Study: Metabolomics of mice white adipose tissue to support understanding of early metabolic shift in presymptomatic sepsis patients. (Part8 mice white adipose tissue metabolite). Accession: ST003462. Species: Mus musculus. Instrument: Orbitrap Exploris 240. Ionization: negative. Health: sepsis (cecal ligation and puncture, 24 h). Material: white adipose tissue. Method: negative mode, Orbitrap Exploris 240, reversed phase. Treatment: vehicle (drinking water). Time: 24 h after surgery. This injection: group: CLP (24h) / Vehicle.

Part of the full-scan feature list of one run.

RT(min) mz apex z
2.03 173.926 1.1e5 -
2.03 213.873 9.4e4 -
2.03 223.902 9.1e4 -
2.03 85.947 8.0e4 -
2.03 133.907 7.8e4 -
2.03 265.890 7.7e4 -
2.03 119.908 7.4e4 -
2.03 143.884 7.4e4 -
2.03 293.885 6.9e4 -
2.03 228.846 6.3e4 -
2.03 283.856 5.7e4 -
2.04 161.850 2.2e5 -
2.04 209.834 1.9e5 -
2.04 187.873 1.6e5 -
2.04 197.808 1.4e5 -
2.04 199.899 1.3e5 -
2.04 255.822 1.2e5 -
2.04 129.867 1.2e5 -
2.04 195.811 1.2e5 -
2.04 257.819 1.1e5 -
2.04 153.912 9.7e4 -
2.04 238.875 8.5e4 -
2.04 123.878 7.5e4 -
2.04 165.844 7.0e4 -
2.04 148.879 6.1e4 -
2.04 199.805 6.0e4 -
2.04 102.934 6.0e4 -
2.07 213.889 3.5e5 1
2.08 173.962 3.3e5 -
2.08 174.041 2.2e5 -
2.08 244.968 2.0e5 -
2.08 346.880 2.0e5 -
2.08 155.952 1.6e5 -
2.08 420.916 1.0e5 1
2.08 241.974 9.4e4 -
2.08 199.978 7.7e4 -
2.08 225.957 7.1e4 -
2.09 313.005 3.2e5 1
2.09 227.937 2.8e5 -
2.09 229.952 2.6e5 -
2.09 187.978 2.3e5 -
2.09 203.014 1.9e5 1
2.09 229.972 1.6e5 -
2.09 185.963 1.3e5 -
2.09 87.009 1.2e5 -
2.09 221.012 1.2e5 -
2.09 183.947 1.2e5 -
2.09 377.898 9.6e4 -
2.09 227.973 9.4e4 -
2.09 240.984 6.5e4 -
2.09 196.957 5.6e4 -
2.10 268.978 3.4e5 1
2.10 188.949 2.9e5 -
2.10 144.959 2.3e5 -
2.10 332.900 1.6e5 1
2.10 376.926 1.1e5 -
2.10 201.038 1.0e5 -
2.10 242.979 9.5e4 -
2.10 71.014 7.2e4 -
2.10 374.042 6.0e4 -
2.12 262.087 1.2e5 -
2.12 375.918 7.4e4 -
2.12 392.885 7.1e4 1
2.12 267.944 6.0e4 -
2.13 482.102 2.9e5 1
2.13 186.923 1.4e5 -
2.13 214.897 1.1e5 -
2.13 188.921 8.7e4 -
2.13 115.021 8.2e4 -
2.13 216.894 6.9e4 -
2.13 143.952 5.9e4 -
2.14 334.880 8.2e4 -
2.14 261.073 6.8e4 -
2.14 367.869 6.0e4 -
2.15 223.918 1.7e5 -
2.15 262.909 1.3e5 -
2.15 339.838 8.8e4 1
2.15 260.909 8.5e4 -
2.15 259.910 8.4e4 -
2.15 256.911 7.3e4 -
2.16 233.947 1.2e5 -
2.16 169.899 1.0e5 -
2.16 179.928 7.0e4 -
2.16 225.915 5.9e4 -
2.16 344.055 5.6e4 -
2.19 379.877 7.9e4 -
2.19 256.955 7.8e4 -
2.19 123.902 7.2e4 -
2.19 369.848 5.8e4 -
2.20 173.093 8.5e4 -
2.21 341.984 2.0e5 1
2.21 352.013 1.2e5 1
2.21 362.042 8.1e4 1
2.24 243.968 3.7e5 1
2.25 405.975 1.2e5 1
2.29 157.968 1.1e5 -
2.29 275.919 5.6e4 -
2.30 129.936 3.3e5 -
2.30 144.923 2.0e5 1
2.30 201.957 1.8e5 -
2.30 129.867 1.4e5 -
2.30 173.926 1.3e5 -
2.30 119.908 1.0e5 -
2.30 99.926 9.9e4 -
2.30 85.947 9.8e4 -
2.30 101.934 8.8e4 -
2.30 115.921 7.5e4 -
2.30 134.895 6.7e4 -
2.32 614.838 1.0e5 1
2.32 185.947 6.4e4 -
2.34 148.044 4.2e5 1
2.34 272.909 3.5e5 -
2.34 451.905 2.8e5 1
2.34 282.937 2.6e5 -
2.34 442.017 2.5e5 -
2.34 293.975 2.2e5 -
2.34 274.906 2.1e5 -
2.34 348.859 2.0e5 -
2.34 248.976 1.9e5 -
2.34 360.953 1.7e5 1
2.34 301.982 1.6e5 -
2.34 385.983 1.6e5 -
2.34 336.992 1.5e5 -
2.34 310.882 1.4e5 -
2.34 510.005 1.4e5 -
2.34 326.964 1.3e5 -
2.34 308.885 1.2e5 -
2.34 197.808 1.1e5 -
2.34 463.999 1.0e5 -
2.34 352.022 1.0e5 -
2.34 290.987 9.7e4 -
2.34 188.941 9.4e4 -
2.34 284.934 9.2e4 -
2.34 350.924 9.0e4 -
2.34 238.948 8.7e4 -
2.34 195.811 8.7e4 -
2.34 233.953 8.0e4 -
2.34 338.972 7.8e4 -
2.34 223.924 7.6e4 -
2.34 406.959 6.5e4 -
2.34 290.971 6.2e4 -
2.34 405.899 6.1e4 -
2.34 441.876 5.9e4 -
2.34 387.980 5.7e4 -
2.34 264.013 5.6e4 -
2.35 162.839 4.1e5 -
2.35 160.842 4.0e5 -
2.35 283.946 1.7e5 -
2.35 273.917 1.5e5 -
2.35 164.836 1.3e5 -
2.35 187.861 1.1e5 -
2.35 170.833 8.5e4 -
2.35 183.848 8.4e4 -
2.35 275.913 8.2e4 -
2.35 349.868 6.8e4 -
2.36 155.874 3.3e5 -
2.36 102.949 2.7e5 -
2.36 157.872 2.1e5 -
2.36 136.863 1.9e5 -
2.36 126.881 1.5e5 -
2.36 170.871 1.4e5 -
2.36 128.878 1.0e5 -
2.36 172.868 9.0e4 -
2.38 221.842 1.4e5 -
2.40 100.934 2.9e5 -
2.40 163.847 1.9e5 -
2.40 209.834 1.5e5 -
2.40 272.173 6.8e4 -
2.40 235.076 6.0e4 -
2.42 257.819 7.9e4 -
2.43 147.030 8.1e4 -
2.47 358.988 1.9e5 -
2.47 258.182 1.0e5 1
2.47 666.073 9.4e4 1
2.47 430.942 6.3e4 -
2.47 229.937 6.0e4 -
2.48 102.949 2.9e5 -
2.48 359.996 2.1e5 1
2.48 505.927 7.5e4 -
2.51 134.988 1.1e5 -
2.52 257.914 7.7e4 -
2.53 100.934 3.6e5 -
2.54 255.822 8.6e4 -
2.54 119.908 6.5e4 -
2.62 254.897 3.0e5 -
2.62 290.874 1.8e5 -
2.62 136.863 1.1e5 -
2.62 217.931 8.0e4 -
2.63 272.958 3.0e5 1
2.63 288.877 1.8e5 -
2.63 228.968 1.6e5 -
2.63 218.939 1.4e5 -
2.63 298.906 1.2e5 -
2.63 300.903 7.6e4 -
2.63 227.960 7.5e4 -
2.63 262.015 7.4e4 -
2.63 292.871 6.8e4 -
2.63 244.963 6.6e4 -
2.63 234.934 6.3e4 -
2.64 102.949 2.6e5 -
